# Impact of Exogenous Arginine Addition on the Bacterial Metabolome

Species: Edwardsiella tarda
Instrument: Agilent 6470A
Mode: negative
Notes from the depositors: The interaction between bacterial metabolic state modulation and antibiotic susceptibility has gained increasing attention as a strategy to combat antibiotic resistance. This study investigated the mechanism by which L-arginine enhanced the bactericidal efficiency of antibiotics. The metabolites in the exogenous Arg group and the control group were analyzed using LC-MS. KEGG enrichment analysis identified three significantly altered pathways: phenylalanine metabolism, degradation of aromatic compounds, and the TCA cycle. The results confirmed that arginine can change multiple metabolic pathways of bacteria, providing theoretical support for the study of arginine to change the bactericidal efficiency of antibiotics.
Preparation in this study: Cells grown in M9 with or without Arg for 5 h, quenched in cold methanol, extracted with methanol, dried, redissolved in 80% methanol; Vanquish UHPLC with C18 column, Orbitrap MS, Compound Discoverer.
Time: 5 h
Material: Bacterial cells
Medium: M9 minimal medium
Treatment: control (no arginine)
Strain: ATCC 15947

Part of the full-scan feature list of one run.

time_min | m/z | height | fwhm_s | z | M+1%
6.15 | 236.9948 | 4.4e6 | 25 | - | -
6.15 | 114.9327 | 2.9e6 | 146 | - | -
6.15 | 163.0390 | 2.2e6 | 5 | - | -
6.15 | 339.1806 | 2.0e6 | 4 | - | -
6.15 | 317.0219 | 1.9e6 | 37 | - | -
6.15 | 309.0157 | 1.7e6 | 30 | - | -
6.15 | 284.9807 | 1.6e6 | 8 | - | -
6.15 | 417.0359 | 1.5e6 | 33 | - | -
6.15 | 349.0286 | 1.5e6 | 35 | - | -
6.15 | 411.0455 | 1.2e6 | 26 | - | -
6.15 | 489.0367 | 1.0e6 | 48 | - | -
6.15 | 247.0535 | 9.3e5 | 4 | - | -
6.15 | 140.9945 | 8.5e5 | 32 | - | -
6.16 | 284.9974 | 4.0e6 | 60 | - | -
6.16 | 287.0118 | 3.1e6 | 35 | - | -
6.16 | 367.0193 | 2.8e6 | 36 | - | -
6.16 | 463.0214 | 2.7e6 | 39 | - | -
6.16 | 397.0294 | 2.7e6 | 32 | - | -
6.16 | 347.0130 | 2.4e6 | 41 | - | -
6.16 | 343.0191 | 2.4e6 | 47 | - | -
6.16 | 184.9150 | 2.3e6 | 99 | - | -
6.16 | 429.0359 | 2.0e6 | 32 | - | -
6.16 | 457.0302 | 1.5e6 | 49 | - | -
6.16 | 413.0415 | 1.1e6 | 32 | - | -
6.16 | 455.0341 | 1.0e6 | 38 | - | -
6.16 | 541.0109 | 8.9e5 | 56 | - | -
6.16 | 491.0532 | 8.0e5 | 5 | - | -
6.16 | 383.0323 | 7.8e5 | 4 | - | -
6.16 | 529.0111 | 7.7e5 | 4 | - | -
6.17 | 447.0267 | 3.4e6 | 35 | - | -
6.17 | 135.0439 | 3.0e6 | 7 | - | -
6.17 | 203.0318 | 2.4e6 | 5 | - | -
6.17 | 306.9820 | 1.5e6 | 38 | - | -
6.17 | 381.0348 | 1.2e6 | 41 | - | -
6.17 | 391.0389 | 8.6e5 | 11 | - | -
6.18 | 246.9806 | 2.2e6 | 12 | - | -
6.18 | 216.1023 | 2.2e6 | 4 | - | -
6.19 | 363.0069 | 2.9e6 | 55 | - | -
6.19 | 401.0412 | 2.2e6 | 24 | - | -
6.19 | 224.0921 | 1.6e6 | 3 | - | -
6.19 | 270.1708 | 1.5e6 | 4 | - | -
6.19 | 460.1058 | 9.8e5 | 2 | - | -
6.20 | 223.0969 | 4.6e6 | 4 | - | -
6.20 | 416.9986 | 2.8e6 | 57 | - | -
6.20 | 375.0263 | 1.5e6 | 54 | - | -
6.20 | 409.0294 | 1.4e6 | 43 | - | -
6.20 | 310.9769 | 1.1e6 | 3 | - | -
6.20 | 383.0500 | 1.1e6 | 19 | - | -
6.20 | 356.9803 | 8.5e5 | 7 | - | -
6.21 | 326.9881 | 4.9e6 | 29 | - | -
6.21 | 329.0030 | 3.8e6 | 29 | - | -
6.21 | 199.0967 | 2.7e6 | 4 | - | -
6.21 | 267.0850 | 1.2e6 | 2 | - | -
6.22 | 320.9972 | 4.6e6 | 34 | - | -
6.22 | 392.9979 | 1.9e6 | 56 | - | -
6.22 | 407.0328 | 1.1e6 | 54 | - | -
6.23 | 278.9869 | 3.4e6 | 15 | - | -
6.23 | 385.0100 | 3.3e6 | 37 | - | -
6.23 | 365.0039 | 3.1e6 | 45 | - | -
6.23 | 386.9889 | 2.8e6 | 44 | - | -
6.23 | 293.0034 | 2.1e6 | 47 | - | -
6.23 | 209.0940 | 1.8e6 | 4 | - | -
6.23 | 273.1704 | 1.4e6 | 3 | - | -
6.23 | 260.9159 | 1.0e6 | 40 | - | -
6.23 | 496.9369 | 1.0e6 | 4 | - | -
6.23 | 406.0195 | 9.4e5 | 17 | - | -
6.23 | 357.9213 | 9.4e5 | 8 | - | -
6.23 | 365.8873 | 9.1e5 | 9 | - | -
6.23 | 134.0459 | 8.6e5 | 10 | - | -
6.23 | 551.0140 | 8.2e5 | 5 | - | -
6.23 | 112.9623 | 8.1e5 | 37 | - | -
6.24 | 300.9911 | 4.3e6 | 44 | - | -
6.24 | 281.0018 | 3.9e6 | 24 | - | -
6.24 | 353.0037 | 3.7e6 | 39 | - | -
6.24 | 419.0321 | 3.6e6 | 28 | - | -
6.24 | 403.0200 | 3.4e6 | 39 | - | -
6.24 | 495.0277 | 2.0e6 | 40 | - | -
6.24 | 475.0204 | 1.8e6 | 58 | - | -
6.24 | 369.0168 | 1.7e6 | 70 | - | -
6.24 | 473.0239 | 1.4e6 | 62 | - | -
6.25 | 433.0108 | 5.2e6 | 36 | 1 | 18
6.25 | 389.0045 | 4.3e6 | 44 | - | -
6.25 | 465.0170 | 3.6e6 | 40 | - | -
6.25 | 322.9934 | 3.4e6 | 41 | - | -
6.25 | 229.0086 | 2.5e6 | 38 | - | -
6.25 | 290.9872 | 2.4e6 | 39 | - | -
6.25 | 313.0097 | 2.4e6 | 54 | - | -
6.25 | 379.0196 | 2.2e6 | 42 | - | -
6.25 | 399.0255 | 2.2e6 | 33 | - | -
6.25 | 350.0121 | 2.0e6 | 4 | - | -
6.25 | 527.0340 | 1.5e6 | 35 | - | -
6.25 | 507.0271 | 1.4e6 | 53 | - | -
6.25 | 509.0431 | 1.1e6 | 26 | - | -
6.25 | 456.2363 | 1.1e6 | 2 | - | -
6.25 | 414.9827 | 9.3e5 | 51 | - | -
6.25 | 279.0656 | 8.7e5 | 3 | - | -
6.25 | 502.9956 | 8.2e5 | 5 | - | -
6.25 | 266.9187 | 7.8e5 | 10 | - | -
6.26 | 292.9852 | 2.4e6 | 45 | - | -
6.26 | 336.0330 | 1.5e6 | 4 | - | -
6.26 | 421.9416 | 1.5e6 | 2 | - | -
6.26 | 304.0066 | 1.3e6 | 3 | - | -
6.26 | 449.0426 | 1.2e6 | 41 | - | -
6.26 | 539.0341 | 1.1e6 | 37 | - | -
6.26 | 396.8903 | 8.4e5 | 5 | - | -
6.27 | 268.9838 | 4.4e6 | 8 | - | -
6.27 | 270.9809 | 1.8e6 | 36 | - | -
6.28 | 344.9971 | 3.2e6 | 36 | - | -
6.28 | 312.9728 | 2.7e6 | 4 | - | -
6.28 | 435.0264 | 2.6e6 | 35 | - | -
6.28 | 466.9952 | 1.9e6 | 51 | - | -
6.28 | 408.1399 | 1.8e6 | 4 | - | -
6.28 | 322.9771 | 1.4e6 | 19 | - | -
6.28 | 559.0410 | 1.0e6 | 30 | - | -
6.28 | 252.9029 | 8.3e5 | 7 | - | -
6.28 | 555.0284 | 8.1e5 | 17 | - | -
6.29 | 356.9981 | 6.0e6 | 31 | - | -
6.29 | 237.1102 | 4.9e6 | 4 | - | -
6.29 | 413.0042 | 3.0e6 | 51 | - | -
6.29 | 397.0102 | 2.8e6 | 51 | - | -
6.29 | 316.9858 | 2.7e6 | 30 | - | -
6.29 | 266.9862 | 2.5e6 | 33 | - | -
6.29 | 215.0318 | 2.3e6 | 4 | - | -
6.29 | 319.0178 | 2.1e6 | 31 | - | -
6.29 | 485.0237 | 2.0e6 | 44 | - | -
6.29 | 147.0439 | 2.0e6 | 3 | - | -
6.29 | 433.0471 | 1.7e6 | 30 | - | -
6.29 | 461.0428 | 1.5e6 | 34 | - | -
6.29 | 305.0975 | 1.4e6 | 3 | - | -
6.29 | 339.0242 | 1.2e6 | 48 | - | -
6.29 | 415.0557 | 9.2e5 | 15 | - | -
6.30 | 379.0005 | 3.5e6 | 42 | - | -
6.30 | 380.9977 | 2.7e6 | 54 | - | -
6.30 | 328.9857 | 1.4e6 | 51 | - | -
6.30 | 577.0315 | 1.1e6 | 33 | - | -
6.30 | 296.9807 | 8.9e5 | 6 | - | -
6.30 | 317.9507 | 7.2e5 | 5 | - | -
6.31 | 256.9849 | 6.0e6 | 7 | - | -
6.31 | 418.9952 | 3.5e6 | 42 | - | -
6.31 | 221.0812 | 3.4e6 | 4 | - | -
6.31 | 481.0116 | 2.5e6 | 45 | - | -
6.31 | 467.0132 | 2.3e6 | 47 | - | -
6.31 | 479.0331 | 2.2e6 | 31 | - | -
6.31 | 359.0133 | 2.1e6 | 42 | - | -
6.31 | 483.0445 | 1.8e6 | 30 | - | -
6.31 | 431.0320 | 1.8e6 | 39 | - | -
6.31 | 461.0238 | 1.5e6 | 59 | - | -
6.31 | 389.0225 | 1.4e6 | 42 | - | -
6.31 | 511.0016 | 1.4e6 | 48 | - | -
6.31 | 478.9951 | 1.3e6 | 58 | - | -
6.31 | 491.0331 | 1.2e6 | 43 | - | -
6.31 | 480.2361 | 1.2e6 | 11 | - | -
6.31 | 366.9826 | 1.2e6 | 51 | - | -
6.32 | 437.0226 | 4.9e6 | 33 | - | -
6.32 | 469.0288 | 3.7e6 | 34 | - | -
6.32 | 483.0077 | 3.1e6 | 41 | - | -
6.32 | 453.0173 | 3.0e6 | 40 | - | -
6.32 | 325.0089 | 2.9e6 | 40 | - | -
6.32 | 384.1788 | 2.8e6 | 4 | - | -
6.32 | 393.0170 | 2.4e6 | 55 | - | -
6.32 | 342.9822 | 2.1e6 | 32 | - | -
6.32 | 409.0110 | 2.1e6 | 64 | - | -
6.32 | 477.0170 | 2.0e6 | 45 | - | -
6.32 | 387.0074 | 2.0e6 | 70 | - | -
6.32 | 513.0179 | 1.8e6 | 43 | - | -
6.32 | 599.2578 | 1.8e6 | 36 | - | -
6.32 | 471.0264 | 1.3e6 | 53 | - | -
6.32 | 361.0287 | 1.3e6 | 42 | - | -
6.32 | 421.0290 | 1.2e6 | 52 | - | -
6.32 | 443.0330 | 1.1e6 | 58 | - | -
6.32 | 563.0135 | 1.1e6 | 39 | - | -
6.32 | 575.0149 | 1.1e6 | 7 | - | -
6.32 | 214.1441 | 1.1e6 | 5 | - | -
6.32 | 493.0487 | 9.5e5 | 29 | - | -
6.32 | 539.0151 | 9.0e5 | 7 | - | -
6.32 | 521.0435 | 7.3e5 | 4 | - | -
6.33 | 310.0140 | 5.4e6 | 4 | - | -
6.33 | 295.2637 | 5.3e6 | 33 | 1 | 20
6.33 | 305.0024 | 4.3e6 | 36 | - | -
6.33 | 346.9938 | 3.7e6 | 30 | - | -
6.33 | 451.0385 | 3.1e6 | 27 | - | -
6.33 | 338.9879 | 2.9e6 | 38 | - | -
6.33 | 445.0107 | 2.6e6 | 45 | - | -
6.33 | 427.0198 | 2.4e6 | 40 | - | -
6.33 | 468.9916 | 2.1e6 | 48 | - | -
6.33 | 432.9917 | 1.9e6 | 57 | - | -
6.33 | 467.0330 | 1.9e6 | 38 | - | -
6.33 | 372.9909 | 1.9e6 | 46 | - | -
6.33 | 282.9809 | 1.8e6 | 36 | - | -
6.33 | 267.1210 | 1.7e6 | 4 | - | -
6.33 | 451.0204 | 1.7e6 | 67 | - | -
6.33 | 436.9857 | 1.5e6 | 48 | - | -
6.33 | 441.0360 | 1.2e6 | 39 | - | -
6.33 | 351.0257 | 1.2e6 | 68 | - | -
6.33 | 325.0286 | 1.2e6 | 44 | - | -
6.33 | 465.0527 | 1.1e6 | 24 | - | -
6.33 | 499.0397 | 1.1e6 | 35 | - | -
6.33 | 378.0031 | 9.0e5 | 6 | - | -
6.33 | 475.0396 | 8.1e5 | 10 | - | -
6.34 | 455.0134 | 4.6e6 | 37 | - | -
